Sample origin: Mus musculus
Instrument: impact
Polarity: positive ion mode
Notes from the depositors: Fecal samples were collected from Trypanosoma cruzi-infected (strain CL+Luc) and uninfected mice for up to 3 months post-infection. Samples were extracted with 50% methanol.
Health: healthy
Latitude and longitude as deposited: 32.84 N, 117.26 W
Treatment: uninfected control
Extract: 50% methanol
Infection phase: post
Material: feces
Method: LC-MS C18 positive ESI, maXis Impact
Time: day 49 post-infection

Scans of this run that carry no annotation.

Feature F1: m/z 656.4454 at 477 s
m/z & RelativeIntensity \\
117.0946 & 999 \\
175.1359 & 766 \\
108.0886 & 702 \\
233.1800 & 429 \\
157.1260 & 408 \\
627.9218 & 343 \\
103.0432 & 334 \\
361.1870 & 324 \\
99.0850 & 296 \\
137.1096 & 276 \\
87.0473 & 269 \\
115.0800 & 267 \\
593.3482 & 256 \\
620.4154 & 237 \\
620.9190 & 186 \\
627.4250 & 177 \\
419.2282 & 170 \\
133.0901 & 165 \\

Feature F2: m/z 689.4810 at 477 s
m/z & RelativeIntensity \\
117.0955 & 999 \\
686.4393 & 921 \\
623.3627 & 853 \\
391.1955 & 681 \\
175.1350 & 667 \\
565.3192 & 625 \\
333.1513 & 591 \\
449.2330 & 542 \\
507.2870 & 525 \\
87.0484 & 520 \\
103.0425 & 510 \\
681.4061 & 508 \\
687.4489 & 484 \\
686.9228 & 423 \\
293.1642 & 369 \\
108.0897 & 364 \\
99.0843 & 362 \\
447.2986 & 325 \\

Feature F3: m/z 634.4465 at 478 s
m/z & RelativeIntensity \\
117.0948 & 999 \\
175.1356 & 866 \\
108.0904 & 695 \\
87.0480 & 596 \\
605.4087 & 456 \\
157.1243 & 450 \\
233.1780 & 358 \\
137.1123 & 261 \\
99.0850 & 251 \\
166.1314 & 245 \\
375.2042 & 220 \\
605.9138 & 202 \\
433.2443 & 197 \\
103.0424 & 196 \\
115.0783 & 191 \\
631.4486 & 149 \\
549.3188 & 132 \\
147.0679 & 118 \\

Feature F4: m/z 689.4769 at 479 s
m/z & RelativeIntensity \\
117.0956 & 999 \\
686.4263 & 894 \\
175.1361 & 635 \\
157.1251 & 500 \\
623.3587 & 456 \\
507.2743 & 447 \\
233.1777 & 432 \\
157.1047 & 398 \\
656.4169 & 392 \\
449.2340 & 382 \\
333.1588 & 373 \\
391.1988 & 373 \\
87.0492 & 370 \\
115.0795 & 355 \\
313.2016 & 290 \\
685.9358 & 290 \\
687.4092 & 290 \\
681.4101 & 271 \\

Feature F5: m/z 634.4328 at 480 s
m/z & RelativeIntensity \\
175.1365 & 999 \\
117.0943 & 928 \\
157.1259 & 829 \\
108.0912 & 597 \\
87.0479 & 506 \\
605.4050 & 453 \\
607.3645 & 389 \\
233.1754 & 371 \\
375.1998 & 336 \\
115.0805 & 294 \\
313.2056 & 290 \\
433.2397 & 266 \\
605.9159 & 259 \\
549.3240 & 258 \\
176.1396 & 234 \\
631.4625 & 208 \\
563.3720 & 203 \\
389.2545 & 200 \\

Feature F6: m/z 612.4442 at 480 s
m/z & RelativeIntensity \\
117.0953 & 999 \\
87.0483 & 679 \\
99.0855 & 520 \\
108.0899 & 515 \\
609.3448 & 493 \\
157.1219 & 491 \\
175.1332 & 420 \\
103.0434 & 413 \\
552.3644 & 410 \\
576.3873 & 377 \\
79.0697 & 316 \\
610.3454 & 266 \\
552.0330 & 259 \\
137.1094 & 230 \\
233.1777 & 221 \\
576.8871 & 219 \\
583.3983 & 192 \\
115.0783 & 176 \\

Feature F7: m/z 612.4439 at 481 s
m/z & RelativeIntensity \\
157.1263 & 999 \\
108.0892 & 906 \\
117.0951 & 806 \\
609.3433 & 666 \\
87.0484 & 636 \\
175.1359 & 636 \\
552.3681 & 497 \\
99.0845 & 387 \\
137.1102 & 361 \\
233.1761 & 331 \\
583.3959 & 319 \\
471.3853 & 313 \\
583.8975 & 225 \\
103.0431 & 171 \\
576.3986 & 166 \\
291.2166 & 160 \\
584.3967 & 160 \\
166.1335 & 158 \\

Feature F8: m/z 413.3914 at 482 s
m/z & RelativeIntensity \\
149.0998 & 999 \\
189.1304 & 511 \\
151.0795 & 274 \\
150.1033 & 146 \\
175.1141 & 95 \\
190.1350 & 91 \\
174.1075 & 46 \\
191.1104 & 45 \\
203.1450 & 45 \\
189.0975 & 39 \\
152.0830 & 37 \\
121.1076 & 23 \\

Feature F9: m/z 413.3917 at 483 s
m/z & RelativeIntensity \\
149.0990 & 999 \\
189.1303 & 388 \\
151.0788 & 180 \\
150.1028 & 68 \\
191.1070 & 53 \\
175.1163 & 47 \\
163.1165 & 47 \\
174.1067 & 47 \\
190.1371 & 45 \\
152.0825 & 43 \\
161.0993 & 41 \\
203.1469 & 40 \\
109.1021 & 31 \\
147.1207 & 29 \\

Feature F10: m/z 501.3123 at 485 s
m/z & RelativeIntensity \\
499.3727 & 999 \\
499.3513 & 893 \\

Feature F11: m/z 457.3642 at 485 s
m/z & RelativeIntensity \\
165.0946 & 999 \\
205.1274 & 286 \\
135.1214 & 147 \\
177.0930 & 114 \\
95.0913 & 112 \\
163.1508 & 95 \\

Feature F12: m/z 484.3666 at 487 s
m/z & RelativeIntensity \\
321.2782 & 999 \\
481.3629 & 328 \\
322.2799 & 211 \\
482.3687 & 158 \\
186.0679 & 34 \\
323.2836 & 33 \\

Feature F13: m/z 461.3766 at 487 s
m/z & RelativeIntensity \\
165.0938 & 999 \\
205.1253 & 162 \\
177.0931 & 143 \\
166.0976 & 97 \\
191.1085 & 93 \\
149.0993 & 88 \\
109.1045 & 64 \\
95.0902 & 57 \\
203.1090 & 54 \\
123.1209 & 54 \\
219.1413 & 53 \\
163.1142 & 50 \\
137.0986 & 46 \\
443.3557 & 45 \\
231.1439 & 42 \\
441.3398 & 42 \\
135.0846 & 40 \\
299.2414 & 37 \\

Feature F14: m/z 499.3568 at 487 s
m/z & RelativeIntensity \\
497.3581 & 999 \\
497.3222 & 893 \\
497.2832 & 750 \\
481.3261 & 378 \\
483.3412 & 268 \\
482.3340 & 253 \\
321.2819 & 218 \\
441.2132 & 167 \\

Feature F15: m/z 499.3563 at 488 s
m/z & RelativeIntensity \\
497.2828 & 999 \\
497.3649 & 688 \\
481.3320 & 277 \\
441.2137 & 185 \\
496.3279 & 162 \\
276.1707 & 139 \\

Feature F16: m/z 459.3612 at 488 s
m/z & RelativeIntensity \\
165.0943 & 999 \\
457.3541 & 396 \\
205.1253 & 212 \\
203.1090 & 167 \\
191.1091 & 152 \\
149.0992 & 151 \\
166.0973 & 104 \\
413.3423 & 100 \\
109.1039 & 90 \\
95.0899 & 88 \\
457.3066 & 85 \\
177.0937 & 78 \\
123.1203 & 72 \\
163.1182 & 58 \\
175.1143 & 52 \\
197.0823 & 51 \\
442.3455 & 51 \\
201.1330 & 51 \\

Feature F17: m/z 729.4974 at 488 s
m/z & RelativeIntensity \\
117.0944 & 999 \\
108.0911 & 621 \\
175.1370 & 596 \\
157.1245 & 574 \\
233.1772 & 568 \\
115.0799 & 554 \\
389.2549 & 419 \\
137.1119 & 321 \\
103.0428 & 304 \\
99.0858 & 298 \\
133.0889 & 259 \\
505.3398 & 244 \\
700.4745 & 244 \\
176.1403 & 235 \\
331.2125 & 234 \\
87.0483 & 219 \\
306.2798 & 210 \\
447.2927 & 210 \\

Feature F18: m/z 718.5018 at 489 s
m/z & RelativeIntensity \\
715.4434 & 999 \\
117.0953 & 968 \\
175.1373 & 844 \\
681.4012 & 816 \\
391.1951 & 783 \\
623.3640 & 752 \\
449.2370 & 731 \\
99.0851 & 646 \\
565.3196 & 644 \\
263.1402 & 590 \\
435.3602 & 580 \\
716.4437 & 555 \\
233.1773 & 543 \\
389.2505 & 503 \\
116.0733 & 500 \\
120.0836 & 484 \\
715.9442 & 475 \\
115.0783 & 461 \\

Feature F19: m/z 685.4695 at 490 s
m/z & RelativeIntensity \\
117.0941 & 999 \\
175.1353 & 748 \\
233.1765 & 459 \\
108.0898 & 450 \\
103.0432 & 426 \\
157.1219 & 331 \\
87.0490 & 322 \\
115.0787 & 247 \\
186.1273 & 239 \\
656.4395 & 233 \\
593.3554 & 215 \\
99.0844 & 211 \\
535.3082 & 210 \\
651.3990 & 201 \\
419.2323 & 164 \\
477.2693 & 161 \\
255.1612 & 159 \\
361.1840 & 154 \\

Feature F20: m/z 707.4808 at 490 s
m/z & RelativeIntensity \\
184.0762 & 999 \\
117.0954 & 791 \\
157.1249 & 486 \\
175.1359 & 453 \\
108.0916 & 314 \\
233.1801 & 313 \\
87.0477 & 312 \\
389.2507 & 287 \\
115.0798 & 265 \\
103.0416 & 245 \\
186.1279 & 231 \\
131.0719 & 206 \\
99.0846 & 194 \\
579.3339 & 190 \\
705.4006 & 170 \\
347.1711 & 169 \\
463.2549 & 162 \\
331.2155 & 156 \\

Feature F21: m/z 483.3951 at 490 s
m/z & RelativeIntensity \\
481.3676 & 999 \\
321.2798 & 224 \\
481.2883 & 217 \\
453.3738 & 106 \\
395.2901 & 70 \\
480.3450 & 67 \\
465.3746 & 60 \\

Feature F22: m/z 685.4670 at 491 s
m/z & RelativeIntensity \\
117.0952 & 999 \\
175.1364 & 644 \\
99.0844 & 392 \\
157.1250 & 379 \\
103.0435 & 361 \\
87.0489 & 346 \\
656.4409 & 344 \\
115.0802 & 325 \\
108.0890 & 303 \\
651.3915 & 287 \\
233.1789 & 273 \\
656.9495 & 265 \\
419.2290 & 252 \\
593.3489 & 242 \\
535.3166 & 220 \\
477.2682 & 214 \\
79.0685 & 204 \\
447.2948 & 193 \\

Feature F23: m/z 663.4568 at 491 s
m/z & RelativeIntensity \\
117.0945 & 999 \\
175.1356 & 907 \\
157.1254 & 854 \\
87.0481 & 766 \\
108.0903 & 572 \\
661.4653 & 514 \\
634.4284 & 451 \\
433.2420 & 409 \\
115.0799 & 405 \\
233.1766 & 388 \\
103.0435 & 380 \\
549.3218 & 356 \\
491.2809 & 336 \\
99.0853 & 285 \\
634.9351 & 283 \\
375.2009 & 265 \\
186.1277 & 233 \\
661.3572 & 230 \\

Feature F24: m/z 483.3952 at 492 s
m/z & RelativeIntensity \\
481.3668 & 999 \\
321.2770 & 682 \\
453.3766 & 349 \\
187.0381 & 143 \\
481.2537 & 140 \\
322.2758 & 91 \\

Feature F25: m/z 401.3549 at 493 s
m/z & RelativeIntensity \\
109.0686 & 999 \\
97.0690 & 652 \\
383.3327 & 241 \\
123.0841 & 179 \\
299.2396 & 142 \\
121.1052 & 96 \\
95.0901 & 87 \\
177.1305 & 84 \\
384.3358 & 81 \\
110.0719 & 81 \\
135.1201 & 81 \\
147.1205 & 80 \\
109.1050 & 79 \\
149.1360 & 79 \\
133.1045 & 78 \\
365.3218 & 77 \\
81.0745 & 76 \\
107.0893 & 72 \\

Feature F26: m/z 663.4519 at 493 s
m/z & RelativeIntensity \\
175.1361 & 999 \\
117.0944 & 878 \\
108.0899 & 831 \\
634.4284 & 639 \\
99.0854 & 506 \\
491.2836 & 477 \\
661.4650 & 463 \\
634.9297 & 450 \\
233.1771 & 415 \\
549.3192 & 391 \\
607.3655 & 380 \\
186.1288 & 366 \\
331.2091 & 335 \\
115.0796 & 317 \\
433.2467 & 317 \\
157.1280 & 300 \\
103.0427 & 261 \\
447.2987 & 257 \\

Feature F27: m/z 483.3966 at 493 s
m/z & RelativeIntensity \\
481.3665 & 999 \\
453.3761 & 104 \\
321.2779 & 71 \\
481.2611 & 55 \\

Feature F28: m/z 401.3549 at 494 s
m/z & RelativeIntensity \\
109.0686 & 999 \\
97.0690 & 584 \\
383.3327 & 220 \\
123.0847 & 165 \\
299.2396 & 130 \\
95.0894 & 95 \\
81.0745 & 88 \\
121.1050 & 86 \\
149.1362 & 85 \\
147.1205 & 80 \\
109.1048 & 78 \\
161.1363 & 78 \\
110.0721 & 76 \\
159.1205 & 75 \\
177.1308 & 73 \\
365.3210 & 72 \\
133.1046 & 70 \\
135.1203 & 70 \\

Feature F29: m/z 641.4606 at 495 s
m/z & RelativeIntensity \\
612.4191 & 999 \\
612.9221 & 780 \\
157.1274 & 729 \\
117.0928 & 705 \\
175.1354 & 698 \\
99.0847 & 691 \\
581.3820 & 677 \\
87.0489 & 643 \\
108.0904 & 516 \\
563.3480 & 486 \\
581.7192 & 475 \\
389.2136 & 465 \\
117.0594 & 438 \\
233.1749 & 400 \\
131.0699 & 359 \\
186.1268 & 356 \\
331.1751 & 318 \\
103.0426 & 311 \\

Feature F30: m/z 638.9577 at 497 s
m/z & RelativeIntensity \\
612.4163 & 999 \\
612.9143 & 694 \\
117.0942 & 578 \\
636.0767 & 477 \\
175.1370 & 468 \\
389.2126 & 411 \\
635.4249 & 376 \\
635.7350 & 339 \\
447.2661 & 247 \\
613.4149 & 240 \\
505.2996 & 219 \\
131.0732 & 215 \\
233.1760 & 206 \\
487.3217 & 202 \\
563.3427 & 200 \\
99.0849 & 193 \\
137.1110 & 191 \\
117.0588 & 178 \\

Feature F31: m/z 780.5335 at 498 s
m/z & RelativeIntensity \\
117.0956 & 999 \\
175.1360 & 857 \\
137.1099 & 464 \\
157.1236 & 440 \\
233.1768 & 360 \\
186.1264 & 351 \\
115.0774 & 337 \\
87.0492 & 324 \\
505.3415 & 303 \\
108.0908 & 301 \\
101.1006 & 269 \\
99.0841 & 265 \\
435.2196 & 247 \\
667.3797 & 234 \\
389.2524 & 232 \\
609.3464 & 229 \\
447.2954 & 194 \\
390.2513 & 182 \\

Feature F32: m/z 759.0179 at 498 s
m/z & RelativeIntensity \\
175.1352 & 999 \\
87.0480 & 793 \\
117.0952 & 709 \\
108.0895 & 538 \\
99.0830 & 499 \\
233.1788 & 456 \\
157.1251 & 446 \\
103.0434 & 425 \\
115.0790 & 413 \\
623.3664 & 273 \\
449.2357 & 252 \\
313.1989 & 250 \\
447.2908 & 250 \\
389.2520 & 232 \\
333.1519 & 220 \\
739.4420 & 220 \\
729.9887 & 217 \\
166.1338 & 215 \\

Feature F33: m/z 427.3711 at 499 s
m/z & RelativeIntensity \\
165.0941 & 999 \\
149.0989 & 152 \\
166.0985 & 147 \\
205.1263 & 144 \\
191.1104 & 120 \\
177.0938 & 100 \\
163.1159 & 91 \\
203.1104 & 65 \\
137.0993 & 56 \\
175.1137 & 54 \\
219.1417 & 51 \\
189.0948 & 47 \\
206.1292 & 42 \\
123.1209 & 39 \\
231.1385 & 37 \\
159.1178 & 34 \\
109.1068 & 33 \\
135.0845 & 31 \\

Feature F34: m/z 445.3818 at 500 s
m/z & RelativeIntensity \\
165.0947 & 999 \\
205.1250 & 275 \\
177.0947 & 127 \\
163.1154 & 122 \\
203.1084 & 95 \\
166.0982 & 93 \\
149.0996 & 92 \\
191.1113 & 90 \\
427.3617 & 87 \\
428.3627 & 79 \\
231.1400 & 78 \\
443.3015 & 75 \\
107.0889 & 74 \\
95.0887 & 49 \\
83.0917 & 47 \\
109.1068 & 47 \\
233.1542 & 45 \\
149.1355 & 43 \\

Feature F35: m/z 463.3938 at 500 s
m/z & RelativeIntensity \\
165.0945 & 999 \\
427.3593 & 209 \\
205.1250 & 154 \\
191.1100 & 150 \\
149.0989 & 144 \\
177.0945 & 124 \\
166.0984 & 115 \\
163.1163 & 87 \\
428.3641 & 79 \\
203.1092 & 71 \\
231.1407 & 69 \\
219.1409 & 59 \\
83.0910 & 56 \\
203.1461 & 51 \\
175.1151 & 43 \\
217.1241 & 39 \\
69.0757 & 38 \\
189.1310 & 37 \\

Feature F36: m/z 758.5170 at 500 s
m/z & RelativeIntensity \\
117.0957 & 999 \\
175.1374 & 777 \\
108.0910 & 482 \\
99.0849 & 408 \\
87.0491 & 369 \\
115.0786 & 356 \\
158.0801 & 346 \\
186.1259 & 333 \\
389.2528 & 301 \\
157.1261 & 296 \\
565.3262 & 296 \\
739.4411 & 293 \\
233.1777 & 249 \\
103.0428 & 236 \\
215.1474 & 227 \\
681.4049 & 218 \\
623.3622 & 212 \\
313.1980 & 210 \\

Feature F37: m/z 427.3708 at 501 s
m/z & RelativeIntensity \\
165.0943 & 999 \\
191.1110 & 182 \\
149.0978 & 137 \\
177.0929 & 131 \\
166.0976 & 131 \\
205.1251 & 129 \\
203.1107 & 99 \\
109.1062 & 91 \\
137.0983 & 71 \\
163.1164 & 66 \\
219.1401 & 55 \\
95.0900 & 54 \\
151.0774 & 53 \\
187.1539 & 52 \\
217.1267 & 52 \\
231.1425 & 46 \\
97.1108 & 42 \\
135.0804 & 40 \\

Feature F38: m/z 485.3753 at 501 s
m/z & RelativeIntensity \\
483.3840 & 999 \\

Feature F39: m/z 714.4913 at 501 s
m/z & RelativeIntensity \\
175.1361 & 999 \\
117.0954 & 753 \\
115.0778 & 492 \\
108.0893 & 412 \\
157.1265 & 399 \\
87.0489 & 320 \\
137.1114 & 300 \\
233.1781 & 254 \\
685.9670 & 248 \\
651.3925 & 235 \\
685.4639 & 234 \\
419.2301 & 224 \\
157.1056 & 217 \\
709.4346 & 185 \\
593.3469 & 165 \\
163.1021 & 159 \\
447.2919 & 151 \\
205.1104 & 148 \\

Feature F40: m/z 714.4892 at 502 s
m/z & RelativeIntensity \\
117.0951 & 999 \\
175.1374 & 673 \\
651.3989 & 562 \\
233.1773 & 465 \\
108.0898 & 421 \\
419.2271 & 342 \\
137.1099 & 323 \\
685.4591 & 298 \\
685.9643 & 285 \\
709.4360 & 280 \\
157.1253 & 270 \\
447.2915 & 256 \\
389.2520 & 251 \\
535.3168 & 241 \\
87.0494 & 232 \\
99.0844 & 230 \\
133.0896 & 214 \\
306.2827 & 212 \\

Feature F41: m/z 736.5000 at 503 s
m/z & RelativeIntensity \\
117.0942 & 999 \\
175.1374 & 573 \\
447.2928 & 526 \\
389.2539 & 512 \\
233.1785 & 427 \\
87.0491 & 367 \\
313.2035 & 367 \\
505.3398 & 315 \\
157.1057 & 270 \\
108.0870 & 258 \\
496.3323 & 258 \\
115.0786 & 257 \\
186.1253 & 219 \\
380.2477 & 216 \\
99.0835 & 207 \\
695.4283 & 196 \\
306.2808 & 180 \\
291.2191 & 178 \\

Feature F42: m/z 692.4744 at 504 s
m/z & RelativeIntensity \\
117.0939 & 999 \\
108.0912 & 588 \\
175.1356 & 530 \\
375.1993 & 436 \\
663.4413 & 416 \\
157.1234 & 415 \\
103.0420 & 350 \\
87.0486 & 320 \\
607.3694 & 270 \\
137.1094 & 262 \\
233.1769 & 252 \\
665.4064 & 252 \\
549.3294 & 248 \\
99.0862 & 244 \\
663.9513 & 204 \\
389.2501 & 196 \\
313.2008 & 179 \\
115.0796 & 162 \\

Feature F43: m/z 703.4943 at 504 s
m/z & RelativeIntensity \\
184.0757 & 999 \\
700.4509 & 364 \\
651.3922 & 261 \\
117.0955 & 220 \\
419.2260 & 208 \\
593.3502 & 203 \\
103.0436 & 199 \\
361.1847 & 180 \\
699.9416 & 180 \\
205.1088 & 168 \\
477.2663 & 168 \\
175.1355 & 167 \\
147.0672 & 160 \\
535.3184 & 137 \\
233.1767 & 132 \\
652.4015 & 116 \\
99.0857 & 115 \\
87.0493 & 114 \\

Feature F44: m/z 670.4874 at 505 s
m/z & RelativeIntensity \\
108.0900 & 999 \\
117.0943 & 832 \\
175.1354 & 606 \\
87.0481 & 568 \\
157.1272 & 503 \\
137.1117 & 332 \\
233.1771 & 281 \\
99.0862 & 271 \\
115.0812 & 258 \\
615.4058 & 235 \\
103.0434 & 217 \\
79.0698 & 187 \\
389.2174 & 185 \\
641.4445 & 166 \\
161.0827 & 156 \\
634.4348 & 156 \\
131.0729 & 142 \\
505.3047 & 131 \\

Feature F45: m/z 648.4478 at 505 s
m/z & RelativeIntensity \\
612.4166 & 999 \\
645.7513 & 733 \\
612.9158 & 689 \\
645.4219 & 510 \\
645.4630 & 335 \\
117.0949 & 307 \\
586.3920 & 262 \\
613.4103 & 261 \\
646.0831 & 204 \\
586.7298 & 174 \\
646.4730 & 173 \\
108.0883 & 166 \\
175.1347 & 151 \\
646.4195 & 148 \\
613.9180 & 121 \\
591.0605 & 120 \\
389.2534 & 115 \\
646.0398 & 113 \\

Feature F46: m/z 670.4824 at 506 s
m/z & RelativeIntensity \\
117.0953 & 999 \\
108.0898 & 788 \\
175.1359 & 632 \\
87.0491 & 527 \\
157.1267 & 404 \\
641.4418 & 286 \\
115.0786 & 265 \\
667.4110 & 211 \\
233.1800 & 208 \\
177.1177 & 182 \\
103.0413 & 176 \\
621.3737 & 162 \\
89.0639 & 152 \\
99.0850 & 152 \\
371.2453 & 152 \\
615.4044 & 152 \\
161.0885 & 149 \\
667.4888 & 142 \\

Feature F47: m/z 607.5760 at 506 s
m/z & RelativeIntensity \\
369.3535 & 999 \\
370.3571 & 289 \\
285.2594 & 167 \\
189.1671 & 117 \\
149.1358 & 112 \\
203.1835 & 106 \\
205.1978 & 99 \\
257.2286 & 99 \\
135.1205 & 97 \\
179.1828 & 97 \\
123.1204 & 92 \\
243.2142 & 86 \\
217.1980 & 80 \\
121.1044 & 78 \\
151.1516 & 76 \\
163.1520 & 75 \\
137.1364 & 70 \\
109.1047 & 67 \\

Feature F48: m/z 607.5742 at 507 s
m/z & RelativeIntensity \\
369.3535 & 999 \\
370.3575 & 298 \\
205.1986 & 138 \\
149.1360 & 137 \\
285.2599 & 129 \\
257.2284 & 127 \\
189.1658 & 120 \\
135.1211 & 116 \\
203.1834 & 116 \\
163.1518 & 106 \\
217.1990 & 97 \\
191.1817 & 94 \\
123.1208 & 91 \\
243.2143 & 89 \\
121.1048 & 88 \\
109.1042 & 76 \\
137.1357 & 72 \\
111.1211 & 65 \\

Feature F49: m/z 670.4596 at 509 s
m/z & RelativeIntensity \\
117.0954 & 999 \\
641.4312 & 934 \\
641.9349 & 752 \\
175.1375 & 548 \\
389.2196 & 514 \\
157.1262 & 498 \\
610.4005 & 496 \\
447.2995 & 489 \\
233.1777 & 465 \\
505.3051 & 440 \\
108.0900 & 438 \\
447.2606 & 433 \\
563.3430 & 426 \\
117.0580 & 328 \\
99.0845 & 298 \\
642.4336 & 280 \\
132.1059 & 269 \\
610.0754 & 265 \\

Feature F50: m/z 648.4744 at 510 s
m/z & RelativeIntensity \\
117.0952 & 999 \\
157.1275 & 582 \\
175.1365 & 572 \\
87.0490 & 483 \\
645.4691 & 433 \\
233.1775 & 393 \\
108.0900 & 377 \\
137.1102 & 364 \\
99.0838 & 322 \\
115.0784 & 257 \\
612.4178 & 226 \\
195.1520 & 217 \\
590.7316 & 210 \\
612.9148 & 192 \\
645.4176 & 168 \\
79.0695 & 162 \\
133.0888 & 145 \\
159.1416 & 137 \\

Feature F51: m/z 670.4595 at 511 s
m/z & RelativeIntensity \\
641.4321 & 999 \\
610.0750 & 779 \\
117.0956 & 712 \\
642.4399 & 709 \\
610.4045 & 658 \\
175.1358 & 616 \\
641.9347 & 588 \\
389.2199 & 540 \\
650.0928 & 525 \\
610.7438 & 519 \\
563.3502 & 504 \\
131.0716 & 413 \\
447.3010 & 398 \\
505.3270 & 392 \\
313.1954 & 389 \\
505.2968 & 374 \\
99.0874 & 356 \\
132.1065 & 338 \\

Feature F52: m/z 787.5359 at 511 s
m/z & RelativeIntensity \\
175.1360 & 999 \\
117.0946 & 969 \\
157.1259 & 716 \\
389.2546 & 601 \\
108.0910 & 569 \\
233.1782 & 537 \\
115.0784 & 430 \\
87.0484 & 417 \\
131.0741 & 331 \\
186.1290 & 320 \\
758.5219 & 308 \\
215.1456 & 296 \\
447.2958 & 295 \\
99.0834 & 283 \\
739.4648 & 254 \\
505.3383 & 244 \\
681.4091 & 231 \\
147.0687 & 229 \\

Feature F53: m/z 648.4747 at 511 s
m/z & RelativeIntensity \\
117.0935 & 999 \\
175.1370 & 969 \\
645.4712 & 593 \\
108.0898 & 591 \\
87.0489 & 535 \\
99.0845 & 475 \\
115.0813 & 411 \\
645.4076 & 394 \\
157.1249 & 374 \\
177.1168 & 348 \\
591.0597 & 293 \\
133.0907 & 279 \\
646.4808 & 272 \\
612.4209 & 265 \\
579.3754 & 252 \\
612.9181 & 249 \\
591.4043 & 245 \\
89.0647 & 210 \\

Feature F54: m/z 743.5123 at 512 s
m/z & RelativeIntensity \\
117.0947 & 999 \\
108.0894 & 630 \\
99.0848 & 584 \\
175.1354 & 566 \\
233.1765 & 562 \\
157.1263 & 520 \\
115.0789 & 416 \\
87.0479 & 413 \\
306.2839 & 370 \\
714.4780 & 312 \\
137.1096 & 301 \\
389.2495 & 298 \\
157.1061 & 272 \\
186.1272 & 227 \\
103.0422 & 223 \\
477.2620 & 215 \\
447.2931 & 201 \\
709.4396 & 194 \\

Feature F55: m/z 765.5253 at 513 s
m/z & RelativeIntensity \\
117.0958 & 999 \\
175.1357 & 770 \\
233.1780 & 477 \\
763.5543 & 439 \\
99.0845 & 356 \\
108.0889 & 352 \\
157.1054 & 333 \\
87.0489 & 321 \\
103.0432 & 321 \\
637.3855 & 316 \\
157.1257 & 313 \\
186.1267 & 306 \\
505.3358 & 298 \\
389.2495 & 292 \\
115.0800 & 289 \\
447.2941 & 288 \\
313.2008 & 270 \\
131.0757 & 260 \\

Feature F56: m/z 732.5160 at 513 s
m/z & RelativeIntensity \\
117.0945 & 999 \\
175.1353 & 655 \\
593.3545 & 429 \\
477.2665 & 400 \\
115.0801 & 392 \\
651.3912 & 374 \\
157.1257 & 372 \\
233.1772 & 371 \\
535.3137 & 358 \\
709.4389 & 352 \\
103.0418 & 340 \\
108.0902 & 326 \\
361.1831 & 326 \\
419.2289 & 324 \\
306.2812 & 321 \\
729.4775 & 315 \\
99.0843 & 306 \\
729.9779 & 270 \\

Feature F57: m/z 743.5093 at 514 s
m/z & RelativeIntensity \\
117.0949 & 999 \\
175.1362 & 739 \\
108.0895 & 639 \\
233.1768 & 512 \\
157.1272 & 435 \\
99.0840 & 395 \\
389.2548 & 385 \\
115.0786 & 374 \\
87.0472 & 366 \\
186.1260 & 342 \\
651.3940 & 318 \\
419.2288 & 311 \\
447.2964 & 302 \\
593.3538 & 290 \\
313.2057 & 277 \\
306.2803 & 272 \\
477.2690 & 268 \\
157.1071 & 258 \\

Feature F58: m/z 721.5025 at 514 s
m/z & RelativeIntensity \\
117.0951 & 999 \\
175.1361 & 920 \\
87.0481 & 576 \\
233.1775 & 521 \\
115.0795 & 511 \\
157.1259 & 422 \\
108.0906 & 415 \\
137.1093 & 404 \\
718.4586 & 380 \\
99.0852 & 359 \\
719.5285 & 269 \\
389.2524 & 241 \\
692.9670 & 227 \\
375.2039 & 219 \\
367.2721 & 217 \\
433.2440 & 211 \\
491.2888 & 209 \\
665.4111 & 209 \\

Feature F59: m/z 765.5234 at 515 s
m/z & RelativeIntensity \\
117.0936 & 999 \\
175.1364 & 906 \\
157.1241 & 464 \\
763.5454 & 376 \\
108.0892 & 342 \\
133.0876 & 340 \\
115.0797 & 331 \\
87.0487 & 316 \\
233.1765 & 309 \\
563.3798 & 292 \\
89.0639 & 283 \\
389.2578 & 281 \\
103.0394 & 265 \\
186.1304 & 261 \\
763.5077 & 254 \\
447.2896 & 252 \\
435.2517 & 228 \\
519.3129 & 223 \\

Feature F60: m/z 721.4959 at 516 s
m/z & RelativeIntensity \\
117.0941 & 999 \\
233.1752 & 473 \\
175.1340 & 420 \\
87.0483 & 320 \\
157.1241 & 302 \\
719.5289 & 294 \\
389.2496 & 291 \\
375.2010 & 265 \\
108.0886 & 255 \\
115.0793 & 254 \\
607.3622 & 247 \\
549.3266 & 245 \\
99.0846 & 243 \\
692.4713 & 235 \\
433.2396 & 213 \\
103.0429 & 208 \\
718.4609 & 189 \\
331.2106 & 186 \\

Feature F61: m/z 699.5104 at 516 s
m/z & RelativeIntensity \\
108.0899 & 999 \\
117.0945 & 737 \\
87.0472 & 497 \\
175.1350 & 466 \\
115.0787 & 356 \\
697.4148 & 282 \\
157.1271 & 267 \\
137.1092 & 254 \\
99.0836 & 248 \\
697.7652 & 197 \\
233.1742 & 185 \\
639.4249 & 184 \\
103.0427 & 181 \\
89.0633 & 154 \\
670.9598 & 146 \\
447.2884 & 144 \\
158.1267 & 143 \\
697.0864 & 140 \\

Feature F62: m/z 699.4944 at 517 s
m/z & RelativeIntensity \\
175.1363 & 999 \\
108.0896 & 784 \\
117.0947 & 665 \\
87.0480 & 584 \\
233.1798 & 564 \\
697.4216 & 522 \\
670.4573 & 517 \\
697.0803 & 479 \\
697.7484 & 470 \\
389.2493 & 457 \\
157.1259 & 441 \\
99.0842 & 439 \\
115.0785 & 425 \\
639.4186 & 394 \\
670.9667 & 374 \\
505.3332 & 345 \\
447.2611 & 305 \\
639.7633 & 300 \\

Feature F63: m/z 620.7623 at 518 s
m/z & RelativeIntensity \\
540.0062 & 999 \\
477.9860 & 343 \\
558.0169 & 340 \\
117.0959 & 331 \\
175.1364 & 256 \\
447.2983 & 237 \\
475.9918 & 183 \\
87.0495 & 181 \\
413.9757 & 161 \\
389.2562 & 156 \\
455.9858 & 146 \\
415.9660 & 146 \\
331.9529 & 131 \\
99.0831 & 120 \\
505.3434 & 116 \\
133.0868 & 111 \\
115.0799 & 108 \\
313.1987 & 106 \\

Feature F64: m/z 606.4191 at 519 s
m/z & RelativeIntensity \\
604.3988 & 999 \\
447.2960 & 987 \\
603.7061 & 817 \\
117.0946 & 808 \\
133.0880 & 763 \\
603.4130 & 746 \\
505.3326 & 713 \\
175.1373 & 688 \\
603.3758 & 688 \\
491.3074 & 684 \\
99.0848 & 622 \\
389.2534 & 593 \\
539.3029 & 547 \\
87.0487 & 535 \\
563.3707 & 510 \\
157.1117 & 489 \\
313.2026 & 456 \\
331.2089 & 415 \\

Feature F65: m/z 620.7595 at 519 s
m/z & RelativeIntensity \\
540.0055 & 999 \\
558.0190 & 451 \\
477.9938 & 334 \\
389.2534 & 261 \\
87.0479 & 247 \\
413.9752 & 219 \\
455.9875 & 208 \\
393.9732 & 181 \\
117.0938 & 177 \\
475.9919 & 156 \\
175.1340 & 144 \\
415.9718 & 144 \\
108.0911 & 122 \\
541.0099 & 117 \\
505.3380 & 115 \\
597.3412 & 110 \\
563.3806 & 106 \\
157.1274 & 95 \\

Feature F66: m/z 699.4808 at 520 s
m/z & RelativeIntensity \\
117.0947 & 999 \\
670.4551 & 905 \\
670.9620 & 862 \\
175.1351 & 636 \\
389.2148 & 542 \\
99.0841 & 540 \\
331.2090 & 405 \\
389.2509 & 400 \\
563.3504 & 374 \\
447.2894 & 357 \\
697.0924 & 348 \\
447.2620 & 340 \\
679.4269 & 334 \\
313.2024 & 316 \\
233.1800 & 312 \\
621.3894 & 302 \\
117.0581 & 265 \\
133.0889 & 257 \\

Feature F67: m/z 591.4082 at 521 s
m/z & RelativeIntensity \\
117.0943 & 999 \\
157.1250 & 913 \\
389.2556 & 825 \\
505.3411 & 799 \\
447.2845 & 765 \\
87.0493 & 672 \\
589.0292 & 635 \\
331.2113 & 572 \\
177.1159 & 564 \\
589.6765 & 564 \\
371.2417 & 550 \\
313.1992 & 546 \\
495.2780 & 498 \\
115.0797 & 479 \\
89.0654 & 472 \\
469.3015 & 438 \\
99.0845 & 434 \\
437.2354 & 420 \\

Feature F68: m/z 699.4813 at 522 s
m/z & RelativeIntensity \\
697.4187 & 999 \\
117.0947 & 881 \\
175.1345 & 500 \\
389.2496 & 482 \\
157.1281 & 437 \\
447.2914 & 420 \\
670.4663 & 420 \\
621.3951 & 382 \\
697.0919 & 358 \\
670.9575 & 346 \\
389.2175 & 342 \\
99.0843 & 331 \\
639.7725 & 320 \\
331.1754 & 287 \\
447.2616 & 280 \\
115.0793 & 266 \\
644.0897 & 244 \\
639.4307 & 242 \\

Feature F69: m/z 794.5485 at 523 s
m/z & RelativeIntensity \\
175.1351 & 999 \\
117.0953 & 884 \\
99.0850 & 590 \\
108.0903 & 573 \\
233.1781 & 525 \\
791.5219 & 517 \\
792.1777 & 471 \\
791.8398 & 446 \\
87.0498 & 336 \\
115.0791 & 328 \\
157.1095 & 317 \\
389.2551 & 297 \\
695.4240 & 286 \\
157.1234 & 278 \\
637.3741 & 278 \\
405.2122 & 274 \\
103.0436 & 271 \\
186.1250 & 267 \\

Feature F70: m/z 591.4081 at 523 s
m/z & RelativeIntensity \\
117.0934 & 999 \\
447.2919 & 993 \\
588.8779 & 993 \\
505.3368 & 930 \\
389.2503 & 899 \\
589.3808 & 749 \\
469.2854 & 743 \\
563.3723 & 718 \\
175.1358 & 712 \\
99.0829 & 681 \\
331.2117 & 574 \\
87.0478 & 518 \\
589.5651 & 518 \\
157.1243 & 474 \\

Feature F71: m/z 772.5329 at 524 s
m/z & RelativeIntensity \\
175.1365 & 999 \\
117.0954 & 813 \\
233.1760 & 599 \\
87.0487 & 504 \\
108.0904 & 463 \\
157.1237 & 440 \\
137.1111 & 368 \\
115.0795 & 361 \\
99.0844 & 351 \\
505.3345 & 345 \\
419.2294 & 313 \\
103.0423 & 273 \\
709.4406 & 243 \\
186.1282 & 237 \\
313.1982 & 232 \\
651.3934 & 230 \\
743.5081 & 219 \\
744.0112 & 208 \\

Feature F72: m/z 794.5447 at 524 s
m/z & RelativeIntensity \\
117.0938 & 999 \\
175.1356 & 923 \\
233.1777 & 825 \\
389.2544 & 550 \\
186.1294 & 494 \\
108.0905 & 410 \\
99.0840 & 400 \\
505.3332 & 395 \\
87.0493 & 375 \\
447.2942 & 364 \\
157.1224 & 340 \\
103.0406 & 308 \\
157.1113 & 286 \\
176.1392 & 280 \\
137.1101 & 275 \\
791.5170 & 257 \\
215.1478 & 256 \\
347.1712 & 249 \\

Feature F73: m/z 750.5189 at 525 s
m/z & RelativeIntensity \\
747.8192 & 999 \\
747.4844 & 911 \\
748.1541 & 755 \\
748.4836 & 365 \\
117.0938 & 364 \\
175.1366 & 316 \\
157.1252 & 256 \\
87.0482 & 237 \\
108.0901 & 219 \\
115.0791 & 206 \\
99.0846 & 205 \\
748.8289 & 176 \\
665.4169 & 169 \\
103.0437 & 162 \\
233.1769 & 158 \\
137.1106 & 156 \\
447.2930 & 141 \\
723.4546 & 126 \\

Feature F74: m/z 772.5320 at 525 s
m/z & RelativeIntensity \\
117.0936 & 999 \\
175.1369 & 716 \\
157.1263 & 510 \\
87.0476 & 426 \\
233.1765 & 284 \\
103.0435 & 268 \\
186.1241 & 266 \\
593.3575 & 261 \\
389.2526 & 243 \\
477.2662 & 227 \\
108.0900 & 219 \\
651.3911 & 219 \\
115.0821 & 218 \\
748.1575 & 206 \\
447.2966 & 201 \\
361.1893 & 187 \\
215.1506 & 169 \\
709.4326 & 168 \\
